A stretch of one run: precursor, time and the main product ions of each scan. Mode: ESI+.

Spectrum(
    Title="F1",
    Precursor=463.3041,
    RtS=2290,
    mzs=[98.0114, 127.0403, 135.0033, 137.1326, 156.0773, 171.0658, 173.0768, 186.0863, 187.1116, 188.0826, 189.0602, 227.2500, 233.0751, 244.1194, 255.8103, 288.9975, 307.2258, 337.1585, 357.1304, 379.9745, 408.2499, 426.2299, 460.1656, 460.3009, 460.7928, 461.2869, 461.7999, 463.3024],
    intensities=[4, 3, 5, 4, 3, 8, 4, 4, 5, 4, 5, 4, 4, 4, 3, 4, 4, 5, 5, 5, 5, 4, 4, 4, 15, 13, 4, 100]
)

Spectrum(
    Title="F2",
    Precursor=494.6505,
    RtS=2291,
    mzs=[109.0712, 158.9683, 159.1359, 184.0741, 231.1363, 266.1794, 272.8518, 273.1343, 281.1083, 285.1903, 295.1551, 373.0718, 375.2411, 431.2654, 460.3055, 461.2830, 479.2984, 490.8115, 492.2266],
    intensities=[51, 65, 49, 100, 67, 72, 63, 60, 44, 44, 47, 45, 42, 72, 59, 64, 43, 51, 54]
)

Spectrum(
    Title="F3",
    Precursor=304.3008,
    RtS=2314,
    mzs=[91.0600, 122.0979, 124.9198, 158.9827, 209.8507, 212.2379, 217.9496, 235.1284, 255.0409, 256.2681, 263.1350, 277.0685, 289.2100, 292.2173, 304.2982],
    intensities=[21, 19, 25, 10, 20, 25, 18, 20, 20, 20, 19, 16, 24, 15, 100]
)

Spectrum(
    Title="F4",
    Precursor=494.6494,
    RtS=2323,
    mzs=[158.9707, 186.0731, 226.9778, 348.0921, 348.1287, 349.2574, 351.2111, 352.8601, 358.2556, 384.9684, 391.2282, 395.2304, 423.3947, 445.6765, 452.3676, 453.3196, 470.2356, 475.4111, 478.3639, 491.8247, 492.2982, 492.3644, 494.6512],
    intensities=[19, 22, 25, 19, 23, 19, 23, 17, 23, 17, 24, 19, 19, 17, 17, 17, 18, 19, 19, 19, 17, 19, 100]
)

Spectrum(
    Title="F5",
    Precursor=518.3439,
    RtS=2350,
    mzs=[117.0924, 126.0671, 175.9531, 186.1188, 203.1873, 215.1470, 239.1552, 241.1412, 241.8164, 268.1587, 279.1711, 293.2041, 311.7732, 355.2575, 408.7641, 415.2704, 446.9061, 447.3224, 460.4077, 474.1058, 515.3529, 515.8403, 516.2739, 516.3451, 516.3698, 518.3419],
    intensities=[13, 15, 10, 11, 13, 14, 14, 12, 9, 10, 17, 13, 10, 14, 12, 13, 9, 12, 9, 14, 16, 10, 11, 18, 12, 100]
)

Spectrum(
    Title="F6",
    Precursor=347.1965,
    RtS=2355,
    mzs=[50.9139, 134.0856, 184.0757, 210.2664, 251.2579, 329.1792, 332.2347, 343.1858, 343.8307, 345.2074, 347.1954],
    intensities=[3, 10, 14, 10, 12, 10, 17, 5, 12, 9, 100]
)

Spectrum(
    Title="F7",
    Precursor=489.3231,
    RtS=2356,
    mzs=[163.1877, 331.8108, 357.8039, 359.2083, 419.4799, 420.3070, 429.2739, 429.3151, 443.3161, 445.2651, 446.2894, 448.2955, 449.2937, 483.0154, 485.3641, 486.3468, 487.2418, 487.3378, 487.4656, 489.3226],
    intensities=[9, 7, 8, 14, 6, 15, 13, 7, 8, 23, 10, 15, 14, 7, 13, 12, 7, 49, 8, 100]
)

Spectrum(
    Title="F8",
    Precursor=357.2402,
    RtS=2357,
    mzs=[163.1416, 188.0253, 203.7887, 207.9742, 239.0907, 241.1582, 243.8957, 278.2384, 295.2848, 301.2636, 313.2743, 318.0826, 334.0487, 334.2958, 338.3509, 339.2952, 341.3384, 354.2576, 354.4036, 355.2809, 357.2397],
    intensities=[10, 10, 1, 10, 8, 11, 8, 6, 11, 3, 8, 5, 12, 8, 8, 8, 9, 5, 9, 13, 100]
)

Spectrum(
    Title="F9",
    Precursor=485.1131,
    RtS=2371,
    mzs=[75.9676, 119.0891, 140.9709, 145.0490, 163.0731, 175.1154, 184.0791, 189.1149, 239.1523, 247.9248, 258.1501, 304.1907, 319.2256, 362.4106, 382.1055, 408.3182, 412.4955, 441.2913, 445.2895, 448.0857, 452.9970, 467.4060, 481.4427, 482.2968, 482.8093, 483.3062, 483.3774, 485.1140],
    intensities=[11, 13, 9, 15, 9, 12, 8, 10, 9, 9, 11, 9, 9, 12, 9, 8, 9, 8, 15, 15, 9, 9, 13, 10, 11, 11, 8, 100]
)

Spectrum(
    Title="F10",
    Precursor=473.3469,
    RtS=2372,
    mzs=[116.0555, 149.0467, 153.0151, 155.0635, 171.0657, 225.1386, 228.2702, 261.9625, 265.9717, 277.0489, 292.1938, 295.1925, 296.0883, 301.1531, 359.0944, 369.3326, 403.3069, 408.3179, 413.8290, 456.2316, 457.3875, 466.8685, 468.2874, 470.2214, 471.1230, 471.2548, 471.3304, 473.3431],
    intensities=[8, 8, 8, 10, 7, 9, 8, 7, 6, 9, 7, 9, 10, 7, 10, 7, 8, 10, 7, 6, 7, 6, 9, 6, 7, 8, 8, 100]
)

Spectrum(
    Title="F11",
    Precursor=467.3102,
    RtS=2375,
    mzs=[137.1282, 155.0044, 184.0821, 222.8238, 238.7838, 261.1913, 265.9691, 282.0530, 283.0424, 294.3146, 294.3465, 312.3181, 328.1913, 329.1683, 354.3856, 356.0758, 371.1086, 401.2777, 402.2943, 424.2828, 425.3156, 450.3438, 464.2986, 465.2640, 465.3541, 465.7788, 467.3144],
    intensities=[14, 12, 20, 13, 14, 13, 19, 15, 16, 16, 13, 14, 17, 14, 13, 12, 14, 15, 13, 21, 13, 13, 17, 17, 15, 14, 100]
)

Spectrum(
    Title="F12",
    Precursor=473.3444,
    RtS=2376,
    mzs=[121.0109, 205.0628, 215.9440, 218.1235, 226.9568, 239.1066, 258.1281, 270.9836, 281.1888, 285.2176, 289.1534, 291.1111, 309.1147, 328.2130, 331.0071, 336.2663, 344.1737, 346.3610, 383.6819, 391.3185, 419.3291, 469.5242, 470.0198, 471.2852, 471.3300, 471.3744, 471.4219, 473.3434],
    intensities=[4, 6, 8, 5, 7, 9, 5, 8, 10, 4, 3, 4, 7, 5, 7, 6, 5, 6, 5, 9, 5, 6, 4, 10, 7, 5, 9, 100]
)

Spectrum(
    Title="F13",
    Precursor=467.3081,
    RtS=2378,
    mzs=[137.0278, 170.0425, 222.9124, 226.9592, 261.1232, 268.8527, 294.3223, 302.1339, 309.1979, 312.3457, 347.1378, 367.2299, 377.3083, 397.1965, 399.2718, 401.2549, 402.2653, 407.3421, 425.2901, 447.1499, 448.3322, 452.3832, 464.3070, 464.4312, 465.2372, 465.3003, 467.3051],
    intensities=[12, 14, 13, 11, 14, 12, 16, 10, 15, 12, 12, 12, 11, 10, 9, 10, 11, 14, 10, 10, 13, 12, 10, 11, 10, 23, 100]
)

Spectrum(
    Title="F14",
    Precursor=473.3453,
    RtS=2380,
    mzs=[87.9992, 135.0035, 217.1963, 270.9896, 286.3335, 288.8896, 305.1558, 306.1153, 307.1459, 310.8545, 313.2677, 344.1846, 360.3470, 388.0720, 403.2674, 425.3113, 437.9231, 440.7697, 458.2860, 467.5010, 471.1281, 471.3197, 473.3454],
    intensities=[4, 3, 3, 2, 3, 3, 3, 3, 3, 2, 3, 2, 3, 3, 3, 3, 3, 5, 4, 4, 5, 6, 100]
)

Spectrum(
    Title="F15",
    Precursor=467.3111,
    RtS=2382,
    mzs=[109.0670, 129.9954, 174.1246, 176.9858, 188.1015, 226.9502, 265.9619, 289.1460, 294.3082, 300.2634, 330.0266, 331.2234, 353.1505, 407.3219, 410.4018, 417.2459, 425.3063, 448.3195, 451.3348, 451.3686, 456.3001, 464.0284, 464.8168, 465.2842, 465.3658, 465.5416, 465.7948, 467.3098],
    intensities=[20, 14, 24, 15, 20, 20, 17, 16, 18, 16, 15, 19, 15, 23, 15, 14, 13, 15, 16, 18, 23, 13, 14, 21, 15, 27, 19, 100]
)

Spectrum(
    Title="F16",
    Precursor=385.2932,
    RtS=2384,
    mzs=[111.9912, 219.9380, 277.0810, 286.2950, 346.1223, 359.7868, 383.1112, 383.1696, 383.2545, 383.2968, 385.2934],
    intensities=[21, 16, 7, 21, 17, 14, 12, 17, 15, 19, 100]
)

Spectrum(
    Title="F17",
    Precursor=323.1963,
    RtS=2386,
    mzs=[95.9630, 123.0820, 137.0626, 153.0101, 197.0747, 213.1125, 214.0366, 230.8157, 236.2458, 239.1336, 248.1371, 280.0987, 290.0256, 296.1634, 309.1488, 309.2187, 321.1359, 321.1858, 321.2347, 323.1966],
    intensities=[5, 7, 7, 7, 6, 7, 5, 5, 4, 6, 8, 6, 7, 3, 5, 6, 6, 3, 6, 100]
)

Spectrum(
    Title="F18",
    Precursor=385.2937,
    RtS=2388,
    mzs=[116.0554, 137.0489, 154.1263, 170.1202, 184.0653, 185.0567, 215.2718, 251.2540, 273.0353, 322.1486, 323.2023, 326.3845, 329.1889, 330.2938, 344.2169, 345.2100, 347.1857, 347.6675, 351.3254, 358.2204, 363.6603, 370.2767, 382.2915, 383.2407, 383.2766, 383.3263, 383.7041, 385.2908],
    intensities=[9, 12, 13, 13, 11, 9, 11, 9, 9, 8, 8, 10, 10, 7, 11, 8, 9, 6, 10, 8, 11, 8, 7, 11, 24, 10, 10, 100]
)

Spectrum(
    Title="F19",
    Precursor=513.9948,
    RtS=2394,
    mzs=[142.9528, 145.1519, 226.9563, 237.0658, 244.1722, 258.1915, 291.9628, 310.6929, 325.8822, 365.2399, 383.3112, 475.3970, 483.3073, 489.4027, 489.8119, 511.0869, 511.3266, 511.8193, 512.3853, 513.9965],
    intensities=[49, 39, 52, 45, 37, 53, 41, 50, 58, 40, 39, 51, 40, 50, 60, 46, 47, 98, 42, 100]
)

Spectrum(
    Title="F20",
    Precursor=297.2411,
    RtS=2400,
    mzs=[78.9265, 144.0877, 158.9620, 163.1466, 226.9442, 230.1456, 249.0997, 272.0900, 295.2299],
    intensities=[72, 98, 91, 83, 100, 59, 96, 67, 67]
)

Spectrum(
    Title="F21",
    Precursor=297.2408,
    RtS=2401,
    mzs=[83.8648, 99.8745, 121.9485, 131.1473, 158.9572, 175.1415, 178.9886, 199.7945, 221.2173, 226.9591, 278.9384, 293.7830, 295.7084, 297.2392],
    intensities=[9, 9, 7, 10, 11, 8, 9, 8, 11, 11, 10, 5, 5, 100]
)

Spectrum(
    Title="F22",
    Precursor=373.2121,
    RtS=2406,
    mzs=[131.0566, 141.0798, 178.0778, 217.0880, 242.1881, 255.1242, 256.2402, 293.1945, 303.1515, 323.0209, 328.1157, 333.1377, 351.7253, 355.0746, 371.1201, 371.1698, 371.2273, 371.2771, 373.2122],
    intensities=[5, 4, 1, 5, 4, 7, 5, 6, 6, 4, 4, 3, 2, 5, 2, 3, 6, 4, 100]
)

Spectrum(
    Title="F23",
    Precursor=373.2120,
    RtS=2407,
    mzs=[91.9964, 101.9322, 114.0743, 167.1643, 191.8405, 207.9978, 231.0222, 231.1914, 264.1565, 264.2728, 269.9763, 278.0138, 293.3345, 297.1441, 302.2905, 303.1451, 316.0936, 320.3360, 331.1740, 367.3265, 370.4199, 371.1704, 373.2133],
    intensities=[4, 2, 3, 4, 4, 6, 4, 3, 4, 6, 3, 4, 4, 4, 3, 5, 5, 4, 2, 3, 4, 3, 100]
)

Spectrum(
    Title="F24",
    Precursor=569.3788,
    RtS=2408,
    mzs=[95.0578, 125.0018, 133.0814, 159.1439, 164.9938, 178.1072, 184.0741, 187.1163, 213.1715, 215.1502, 234.1456, 240.9429, 273.1548, 288.2011, 373.2074, 416.7602, 417.2556, 469.2964, 532.9626, 535.3524, 541.8499, 560.8758, 566.3834, 566.4389, 566.5512, 567.0372, 567.3828, 569.3790],
    intensities=[5, 11, 5, 7, 7, 7, 68, 6, 6, 5, 7, 6, 6, 6, 6, 5, 6, 6, 7, 5, 6, 6, 55, 12, 7, 6, 19, 100]
)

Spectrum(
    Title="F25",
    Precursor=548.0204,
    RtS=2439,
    mzs=[135.0452, 187.1270, 253.1969, 271.2452, 275.2618, 315.1713, 322.2068, 332.1949, 333.6788, 348.2139, 370.0828, 410.3183, 418.2631, 424.2460, 484.3536, 486.3600, 487.3076, 492.4039, 504.4029, 511.2812, 518.3464, 526.7920, 528.6831, 529.0032, 540.3461, 545.3680, 546.3433, 548.0195],
    intensities=[45, 39, 46, 36, 37, 48, 80, 53, 60, 57, 48, 44, 65, 53, 36, 40, 60, 37, 36, 40, 39, 40, 55, 63, 35, 100, 67, 65]
)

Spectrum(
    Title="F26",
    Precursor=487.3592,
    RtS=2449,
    mzs=[146.9742, 219.1797, 220.8461, 258.7906, 316.1649, 343.1978, 424.4970, 439.1280, 444.3059, 477.5738, 484.3943, 484.6622, 485.2612, 485.3668, 487.3549],
    intensities=[17, 20, 11, 2, 16, 18, 13, 11, 15, 10, 12, 26, 9, 17, 100]
)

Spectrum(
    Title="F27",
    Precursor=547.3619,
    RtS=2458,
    mzs=[120.9711, 171.1045, 192.8766, 206.1227, 217.1782, 249.8250, 329.1708, 341.2939, 342.3085, 355.2609, 373.3056, 403.3224, 433.2697, 487.2773, 511.3469, 513.1831, 543.3945, 544.0112, 544.3080, 544.3936, 544.5493, 545.2626, 545.3623, 545.4016, 545.4730, 547.3640],
    intensities=[15, 12, 12, 14, 14, 17, 14, 11, 14, 14, 11, 17, 14, 29, 18, 11, 14, 17, 12, 12, 12, 14, 52, 18, 14, 100]
)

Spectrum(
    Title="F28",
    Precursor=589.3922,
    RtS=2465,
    mzs=[131.0676, 146.9829, 147.1067, 158.0964, 186.1185, 191.1214, 211.1402, 230.1424, 231.1329, 249.0524, 252.1561, 286.2318, 295.7048, 309.1801, 319.1824, 377.8914, 408.2733, 437.2938, 444.3032, 465.9446, 503.0043, 537.3255, 554.3746, 563.9998, 581.4061, 586.6970, 587.3522, 589.3925],
    intensities=[10, 10, 12, 10, 9, 11, 9, 10, 13, 10, 10, 10, 10, 12, 11, 9, 10, 12, 9, 9, 11, 14, 11, 13, 11, 9, 10, 100]
)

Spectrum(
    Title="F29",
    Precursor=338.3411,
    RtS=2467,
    mzs=[111.1135, 135.1162, 137.1322, 142.1558, 153.0197, 193.0089, 233.2324, 247.2417, 282.2755, 303.2991, 304.3053, 321.3242, 322.3195, 323.1876, 323.3270, 338.3453],
    intensities=[39, 30, 45, 18, 45, 41, 11, 38, 23, 23, 74, 60, 40, 27, 33, 100]
)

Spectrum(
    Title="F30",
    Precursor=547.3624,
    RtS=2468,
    mzs=[101.0704, 104.1034, 143.0774, 199.1458, 283.1754, 367.1725, 412.3213, 445.2637, 465.8375, 470.2081, 481.1715, 487.2630, 492.4642, 498.6835, 505.1518, 540.0209, 544.0995, 544.3964, 545.2961, 545.3703, 545.4403, 547.3608],
    intensities=[7, 10, 10, 4, 11, 6, 7, 6, 9, 8, 4, 9, 9, 6, 4, 5, 5, 8, 9, 31, 9, 100]
)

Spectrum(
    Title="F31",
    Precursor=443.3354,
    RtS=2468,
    mzs=[111.0403, 160.0778, 235.1468, 275.0466, 298.0621, 326.0541, 344.2797, 375.2291, 440.9023, 441.2113, 441.3050, 441.3534, 443.3332],
    intensities=[8, 10, 11, 2, 17, 12, 5, 13, 14, 15, 33, 14, 100]
)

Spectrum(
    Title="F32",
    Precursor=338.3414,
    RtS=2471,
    mzs=[97.0646, 111.1177, 114.0865, 115.1018, 128.9092, 135.1185, 145.8688, 151.1414, 155.1424, 170.1485, 185.1837, 209.1856, 212.1931, 214.1266, 240.2354, 241.2442, 254.2379, 256.2933, 263.2671, 268.2558, 282.3458, 284.7767, 292.2646, 303.2992, 306.3056, 321.3172, 322.3053, 338.3407],
    intensities=[18, 25, 21, 21, 31, 23, 20, 23, 25, 21, 23, 25, 16, 24, 21, 18, 14, 20, 25, 23, 29, 14, 18, 13, 20, 51, 24, 100]
)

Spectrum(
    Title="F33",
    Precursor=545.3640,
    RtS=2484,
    mzs=[164.0039, 189.1696, 232.8416, 295.8629, 297.0200, 297.2942, 297.9014, 342.3056, 359.2116, 376.6756, 383.3232, 384.9367, 394.1395, 404.3383, 500.0530, 500.3866, 537.4282, 542.0061, 542.8489, 543.3373, 543.3701, 543.3887, 543.3977, 543.7713, 545.3632],
    intensities=[11, 9, 8, 10, 9, 9, 6, 8, 9, 6, 7, 6, 10, 7, 7, 7, 6, 10, 8, 17, 8, 11, 6, 6, 100]
)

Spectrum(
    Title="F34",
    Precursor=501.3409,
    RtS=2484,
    mzs=[97.0101, 115.0702, 184.0738, 242.1260, 259.9232, 303.2205, 341.3167, 342.2541, 343.2480, 359.1928, 414.9062, 443.3365, 455.3258, 468.0685, 473.4657, 498.3159, 498.7777, 499.1952, 499.2352, 499.3594, 499.7151, 501.3419],
    intensities=[2, 13, 13, 10, 7, 8, 11, 16, 10, 12, 8, 12, 13, 12, 3, 14, 12, 6, 8, 6, 7, 100]
)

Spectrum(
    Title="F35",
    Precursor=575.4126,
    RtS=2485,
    mzs=[116.1110, 133.0831, 150.9876, 166.0932, 170.1150, 191.1297, 207.1289, 247.9460, 249.1686, 253.9687, 261.1969, 295.6946, 297.0913, 311.2114, 345.2026, 359.2448, 373.8552, 489.3141, 492.3052, 519.3231, 524.3605, 526.3568, 542.3012, 573.2745, 573.3418, 573.4002, 573.4335, 575.4151],
    intensities=[11, 11, 10, 12, 16, 11, 9, 10, 9, 11, 10, 15, 12, 15, 9, 9, 7, 11, 8, 10, 7, 14, 10, 8, 12, 13, 8, 100]
)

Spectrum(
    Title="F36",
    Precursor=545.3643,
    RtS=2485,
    mzs=[46.9666, 227.1208, 359.2485, 371.2530, 375.2021, 375.4601, 484.2557, 487.2885, 499.3586, 543.3323, 543.3671, 543.5059, 545.3666],
    intensities=[5, 10, 5, 6, 9, 14, 8, 6, 7, 11, 10, 8, 100]
)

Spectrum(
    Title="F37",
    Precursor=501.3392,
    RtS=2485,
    mzs=[179.1376, 192.0325, 212.1585, 226.9440, 289.9274, 299.0447, 320.1637, 342.2386, 356.2623, 392.2973, 456.3304, 484.3030, 489.4944, 491.7583, 492.7068, 493.6518, 498.2971, 499.3594, 499.6563, 501.3393],
    intensities=[2, 9, 5, 7, 4, 10, 9, 8, 6, 12, 7, 6, 5, 7, 6, 3, 4, 14, 7, 100]
)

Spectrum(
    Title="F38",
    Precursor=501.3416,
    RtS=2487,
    mzs=[159.1331, 191.8424, 194.9921, 201.1232, 202.1030, 264.2587, 333.9065, 373.3055, 402.2210, 403.1347, 452.9158, 453.3052, 469.7898, 496.1776, 499.3164, 501.3370],
    intensities=[9, 9, 12, 15, 11, 13, 3, 11, 3, 3, 8, 10, 13, 9, 6, 100]
)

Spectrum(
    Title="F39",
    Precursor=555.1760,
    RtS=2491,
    mzs=[153.8477, 171.1178, 184.0748, 196.8935, 270.7373, 280.6983, 302.2515, 305.1519, 324.9030, 341.2650, 343.2072, 387.4333, 404.1649, 404.2140, 405.1708, 406.1688, 416.6980, 425.7701, 443.0724, 446.9777, 479.7424, 516.1069, 518.2956, 519.3645, 552.6118, 553.3036, 553.3927, 555.1743],
    intensities=[8, 12, 34, 9, 12, 8, 10, 11, 8, 8, 8, 11, 54, 12, 21, 8, 8, 12, 11, 10, 11, 9, 9, 9, 9, 11, 10, 100]
)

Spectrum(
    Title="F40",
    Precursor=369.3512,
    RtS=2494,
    mzs=[84.9791, 91.0523, 109.1041, 119.8646, 123.1126, 135.1323, 147.1149, 147.1756, 148.1155, 149.1312, 149.1530, 159.1172, 161.1289, 163.1563, 175.1504, 200.1455, 206.1909, 215.1736, 217.1895, 229.1988, 234.2293, 243.2167, 259.2441, 287.2751, 329.0981, 332.7950, 367.2462, 369.3517],
    intensities=[15, 24, 31, 22, 16, 17, 19, 15, 27, 28, 15, 21, 20, 16, 22, 14, 20, 21, 21, 17, 18, 30, 27, 21, 22, 24, 19, 100]
)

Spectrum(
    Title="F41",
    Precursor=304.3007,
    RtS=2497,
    mzs=[136.1193, 167.0225, 212.2390, 213.2407, 260.8312, 304.3000],
    intensities=[5, 3, 36, 17, 19, 100]
)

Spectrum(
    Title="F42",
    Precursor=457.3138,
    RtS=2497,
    mzs=[152.0551, 218.1203, 352.0831, 409.4402, 411.4665, 412.3261, 434.0118, 436.4220, 455.3345, 457.3170],
    intensities=[3, 17, 16, 17, 17, 14, 11, 13, 19, 100]
)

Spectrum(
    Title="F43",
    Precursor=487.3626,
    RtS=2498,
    mzs=[265.9527, 353.8839, 368.2792, 374.2368, 413.7488, 431.4062, 436.2145, 455.7270, 477.0813, 483.2685, 483.9988, 484.3839, 484.9792, 485.3383, 485.3822, 487.3612],
    intensities=[6, 6, 6, 5, 6, 2, 5, 4, 3, 2, 3, 5, 7, 3, 9, 100]
)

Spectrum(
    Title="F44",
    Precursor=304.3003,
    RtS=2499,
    mzs=[91.0527, 213.2468, 215.9585, 263.0293, 264.2626, 288.0453, 298.8048, 304.3006],
    intensities=[16, 21, 15, 2, 17, 10, 13, 100]
)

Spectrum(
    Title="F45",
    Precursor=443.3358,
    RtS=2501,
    mzs=[303.1450, 332.9313, 387.3171, 441.2603, 441.3134, 441.3617, 441.8232, 443.3376],
    intensities=[10, 5, 7, 9, 7, 7, 2, 100]
)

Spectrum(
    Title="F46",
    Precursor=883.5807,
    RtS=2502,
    mzs=[151.0811, 160.1413, 203.1682, 204.9235, 236.1520, 239.1561, 243.8095, 273.1614, 277.1955, 326.2314, 363.2070, 417.7472, 443.2856, 480.6502, 556.6877, 591.2310, 624.0689, 642.0596, 700.9359, 749.5165, 785.4893, 789.3617, 808.5879, 840.5209, 850.7753, 876.6041, 879.5660, 881.5884],
    intensities=[34, 37, 37, 40, 42, 36, 34, 36, 40, 41, 53, 36, 36, 34, 34, 34, 34, 37, 34, 41, 38, 39, 36, 34, 45, 33, 49, 100]
)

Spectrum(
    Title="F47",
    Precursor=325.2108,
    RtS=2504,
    mzs=[99.1302, 323.1473, 323.2617, 325.2080],
    intensities=[17, 5, 19, 100]
)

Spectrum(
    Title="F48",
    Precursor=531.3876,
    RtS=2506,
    mzs=[133.8248, 174.1320, 199.0935, 231.1718, 232.1766, 294.8193, 319.2209, 340.3497, 390.0705, 394.2839, 425.1247, 431.3546, 467.1463, 493.2664, 513.4703, 528.8860, 529.2737, 529.2927, 529.3076, 529.3662, 529.4102, 531.3827],
    intensities=[11, 12, 13, 14, 14, 5, 8, 10, 6, 10, 8, 12, 10, 9, 8, 9, 10, 8, 10, 18, 15, 100]
)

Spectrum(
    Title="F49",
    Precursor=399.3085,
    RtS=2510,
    mzs=[98.0507, 147.1132, 184.0724, 196.0070, 257.1984, 262.2616, 264.2296, 273.0024, 283.2589, 290.8253, 311.9309, 318.2489, 327.2004, 337.6778, 339.2509, 340.2398, 370.3876, 371.2453, 379.3152, 379.3462, 382.3186, 385.6657, 392.2697, 397.2238, 397.2872, 397.3175, 397.3705, 399.3076],
    intensities=[4, 6, 10, 5, 4, 5, 6, 5, 4, 7, 9, 5, 7, 5, 4, 6, 4, 6, 9, 5, 4, 5, 5, 6, 5, 6, 4, 100]
)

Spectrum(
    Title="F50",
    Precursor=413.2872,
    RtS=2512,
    mzs=[291.8102, 311.1525, 327.6617, 359.7093, 360.9549, 371.1619, 411.3497, 413.2869],
    intensities=[7, 17, 21, 5, 4, 6, 17, 100]
)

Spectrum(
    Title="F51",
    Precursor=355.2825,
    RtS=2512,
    mzs=[188.1482, 190.1034, 223.1206, 225.0643, 248.7425, 290.1211, 307.3306, 313.1655, 331.2855, 339.7206, 353.3304, 355.2791],
    intensities=[9, 8, 5, 10, 1, 9, 6, 11, 8, 7, 8, 100]
)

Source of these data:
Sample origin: Mus musculus
Mass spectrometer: maXis
Material: serum
Study: Autism MIA mouse model 20140808
